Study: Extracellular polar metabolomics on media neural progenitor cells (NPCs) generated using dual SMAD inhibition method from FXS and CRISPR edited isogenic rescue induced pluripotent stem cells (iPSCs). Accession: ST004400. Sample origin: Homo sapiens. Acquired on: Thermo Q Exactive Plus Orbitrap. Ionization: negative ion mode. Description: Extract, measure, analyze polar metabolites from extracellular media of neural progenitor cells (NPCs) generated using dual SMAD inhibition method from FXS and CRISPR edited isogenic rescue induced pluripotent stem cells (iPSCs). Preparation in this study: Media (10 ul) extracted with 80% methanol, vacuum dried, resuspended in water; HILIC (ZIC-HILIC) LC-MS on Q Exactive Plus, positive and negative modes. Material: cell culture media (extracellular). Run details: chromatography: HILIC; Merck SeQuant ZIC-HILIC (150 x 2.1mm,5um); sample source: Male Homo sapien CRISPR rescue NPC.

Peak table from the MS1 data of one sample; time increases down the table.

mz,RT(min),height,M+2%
224.094,8.15,1.3e5,-
115.028,8.15,1.3e5,-
222.078,8.15,1.3e5,-
386.095,8.15,1.2e5,-
259.095,8.15,1.1e5,-
269.116,8.15,1.1e5,-
323.109,8.15,1.1e5,-
278.981,8.15,9.1e4,-
226.109,8.15,8.6e4,-
231.088,8.15,7.8e4,-
268.095,8.15,7.7e4,-
332.115,8.15,1.0e5,-
493.120,8.15,7.0e4,-
325.105,8.15,5.9e4,-
100.039,8.17,5.8e5,-
170.045,8.17,5.7e5,-
495.164,8.17,4.1e5,5
481.165,8.17,3.3e5,-
229.083,8.17,2.8e5,-
74.992,8.17,2.4e5,-
119.060,8.17,2.4e5,-
356.150,8.17,2.2e5,-
226.073,8.17,2.1e5,-
306.077,8.17,1.5e5,-
329.087,8.17,1.4e5,-
97.181,8.17,1.3e5,-
643.199,8.17,1.3e5,-
382.048,8.17,1.1e5,-
234.099,8.17,1.0e5,-
227.052,8.17,8.3e4,-
325.145,8.17,7.7e4,-
231.099,8.17,7.5e4,-
250.084,8.17,7.4e4,-
332.080,8.17,6.8e4,-
259.013,8.17,6.3e4,-
346.056,8.17,6.0e4,-
289.104,8.18,1.4e5,-
628.223,8.18,1.1e5,-
110.023,8.20,3.7e5,-
102.055,8.20,3.1e5,-
